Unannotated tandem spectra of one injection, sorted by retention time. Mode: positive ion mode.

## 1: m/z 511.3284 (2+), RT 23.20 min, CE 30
strong (>30%): 89.0606 133.0861 177.1125
medium (5-30%): 73.0290 91.5949 91.9233 97.0653 101.6565 102.5704 109.1018 124.0810 427.1788 464.4094 582.1358

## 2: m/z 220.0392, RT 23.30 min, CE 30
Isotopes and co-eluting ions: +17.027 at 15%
strong (>30%): 55.0550 59.0502 87.0449 89.0600 101.0600 115.0760 125.0024 135.9457 136.9537 147.0509 153.9565 155.9341 161.1331 205.1592

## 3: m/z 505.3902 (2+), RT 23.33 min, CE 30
strong (>30%): 89.0605 133.0863 196.1698
medium (5-30%): 71.0862 86.3789 91.5896 91.5955 97.0655 113.0600 149.7041 177.1126 372.1463 920.7620 946.7225

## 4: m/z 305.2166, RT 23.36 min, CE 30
strong (>30%): 111.1174
medium (5-30%): 69.0707 112.1207 199.1695
weak (<5%): 70.0741

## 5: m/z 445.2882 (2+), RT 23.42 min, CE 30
strong (>30%): 89.0606 133.0863 177.1125
medium (5-30%): 69.0708 73.0291 87.0449 90.0635 91.5940 102.0682 123.0812 124.0810 203.1280 221.1387 359.0294

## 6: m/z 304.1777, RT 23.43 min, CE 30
strong (>30%): 111.1174
medium (5-30%): 69.0707 112.1207 199.1696
weak (<5%): 71.0499

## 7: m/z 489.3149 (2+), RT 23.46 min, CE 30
strong (>30%): 89.0606 133.0863
medium (5-30%): 73.0291 80.0554 87.0447 91.5923 102.0677 123.0814 124.0808 155.0988 177.1126 299.0628 355.0707 506.8231

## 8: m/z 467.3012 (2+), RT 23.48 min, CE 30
strong (>30%): 89.0605 133.0862
medium (5-30%): 73.0290 80.0552 87.0447 90.0637 91.5946 102.0683 107.0706 124.0815 131.0705 146.0936 155.0991 177.1118

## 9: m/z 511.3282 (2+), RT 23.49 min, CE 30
strong (>30%): 89.0604 91.5931 133.0861
medium (5-30%): 87.0446 87.0872 124.0196 124.0798 160.6498 177.1130 235.3810 397.8766 448.9925 545.0832 786.4382

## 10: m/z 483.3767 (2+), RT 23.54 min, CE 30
strong (>30%): 89.0605 133.0864
medium (5-30%): 71.0864 78.6170 91.5942 92.5429 175.9145 177.1122 287.7012 307.5703 667.0912 731.2786 832.1722 870.0430

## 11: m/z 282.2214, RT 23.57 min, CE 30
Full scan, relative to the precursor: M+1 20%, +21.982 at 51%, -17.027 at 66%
strong (>30%): 282.2216
medium (5-30%): 57.0709 95.0865 149.0238 150.0269 165.8549 176.9250 225.0434
weak (<5%): 132.9613

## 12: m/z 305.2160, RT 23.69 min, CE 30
strong (>30%): 111.1174
medium (5-30%): 69.0707 112.1207 199.1696
weak (<5%): 70.0741 200.1729

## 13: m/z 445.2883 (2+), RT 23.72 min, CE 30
strong (>30%): 89.0605 133.0862
medium (5-30%): 73.0289 80.0553 87.0448 91.5909 97.0655 102.0681 111.1174 123.0813 124.0814 177.1135 199.1255 359.0266

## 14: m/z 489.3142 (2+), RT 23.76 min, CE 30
strong (>30%): 89.0605 133.0862
medium (5-30%): 80.0553 87.0448 91.5945 99.0445 101.0605 102.0680 113.0604 155.0990 177.1128 221.1379 371.9808 810.4670

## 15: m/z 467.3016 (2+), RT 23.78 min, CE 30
strong (>30%): 89.0605 133.0862
medium (5-30%): 73.0291 80.0554 87.0446 91.5935 102.0683 124.0810 134.0894 155.0997 175.0973 177.1126 199.1262 283.1740

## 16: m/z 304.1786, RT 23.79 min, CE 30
strong (>30%): 111.1174
medium (5-30%): 69.0707 112.1207 199.1696
weak (<5%): 71.0499

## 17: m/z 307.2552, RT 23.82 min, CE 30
strong (>30%): 69.0708 111.1174 112.1207
medium (5-30%): 70.0740 113.1240
weak (<5%): 71.0498 71.0774 200.1730 201.1754 224.9286 266.9748

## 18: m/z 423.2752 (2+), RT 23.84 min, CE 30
strong (>30%): 89.0605 133.0863 149.0238
medium (5-30%): 91.5930 95.0859 102.0682 131.0698 148.6286 177.1120 251.0471 252.6284 280.9632 480.0175 542.3141

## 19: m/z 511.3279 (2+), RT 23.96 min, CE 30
strong (>30%): 89.0607 91.5940 133.0866
medium (5-30%): 80.0549 93.8520 119.4927 120.7826 177.1121 188.1757 193.4122 255.1332 343.7293 350.2123 678.8632

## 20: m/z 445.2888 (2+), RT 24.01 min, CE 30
strong (>30%): 89.0605 133.0862
medium (5-30%): 80.0551 87.0448 91.5935 102.0681 113.0604 124.0810 134.0900 155.0994 177.1120 203.1287 239.1499 359.0292

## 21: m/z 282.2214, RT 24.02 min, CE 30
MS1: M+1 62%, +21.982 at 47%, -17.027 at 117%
strong (>30%): 282.2218
medium (5-30%): 57.0707 83.0861 95.0861 97.1016 148.0437 150.0273 199.9744 223.0644 225.0431 239.0963 242.2030

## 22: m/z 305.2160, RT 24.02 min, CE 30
strong (>30%): 69.0707 111.1174
medium (5-30%): 112.1207 199.1695
weak (<5%): 70.0741 71.0500

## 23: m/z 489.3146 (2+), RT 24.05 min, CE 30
strong (>30%): 89.0606 133.0863 177.1121
medium (5-30%): 73.0293 80.0556 91.5921 99.0449 101.0608 102.0686 109.1019 113.0601 131.0709 169.0871 578.4739

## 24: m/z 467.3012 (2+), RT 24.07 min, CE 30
strong (>30%): 89.0605 133.0865
medium (5-30%): 73.0289 80.0553 87.0447 91.5936 102.0682 124.0811 146.0940 177.1125 199.1250 221.1394
weak (<5%): 97.0656 134.0896

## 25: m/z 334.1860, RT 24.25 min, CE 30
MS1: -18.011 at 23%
strong (>30%): 69.0709 95.0864 97.0654 101.0605 111.1177 113.0604 115.0762 149.0239 232.9258 243.7269 250.9348 251.0021 253.8665 290.1196

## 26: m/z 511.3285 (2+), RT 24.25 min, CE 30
strong (>30%): 89.0605 133.0865
medium (5-30%): 83.0204 91.5910 91.5958 95.0860 109.1019 123.1162 124.0815 177.1125 260.6930 279.0317 535.2742 728.5468

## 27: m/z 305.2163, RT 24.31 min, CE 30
strong (>30%): 111.1174
medium (5-30%): 69.0707 112.1207 199.1696
weak (<5%): 70.0741 71.0499 200.1727

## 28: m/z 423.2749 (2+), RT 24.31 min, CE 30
strong (>30%): 89.0606 91.5944 133.0864 149.0235
medium (5-30%): 73.9620 80.0552 97.0658 109.1014 123.0812 177.1130 286.2314 303.2755 739.5175 770.4801

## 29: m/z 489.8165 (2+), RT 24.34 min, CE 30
strong (>30%): 89.0606 133.0864 177.1127
medium (5-30%): 73.0294 80.0552 87.0449 91.5902 91.5954 102.0680 155.0992 177.6144 199.1254 463.4989 765.9438

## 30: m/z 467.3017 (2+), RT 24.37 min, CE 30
strong (>30%): 89.0606 133.0865 177.1125
medium (5-30%): 73.0290 80.0553 87.0448 91.5907 91.5966 102.0683 124.0813 131.0706 155.0992 175.0972 221.1394

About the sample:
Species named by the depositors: Reticulitermes speratus
Mass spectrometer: Q Exactive
Sample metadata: organism: Reticulitermes speratus; isolate: KF_MT552; tissue: King food
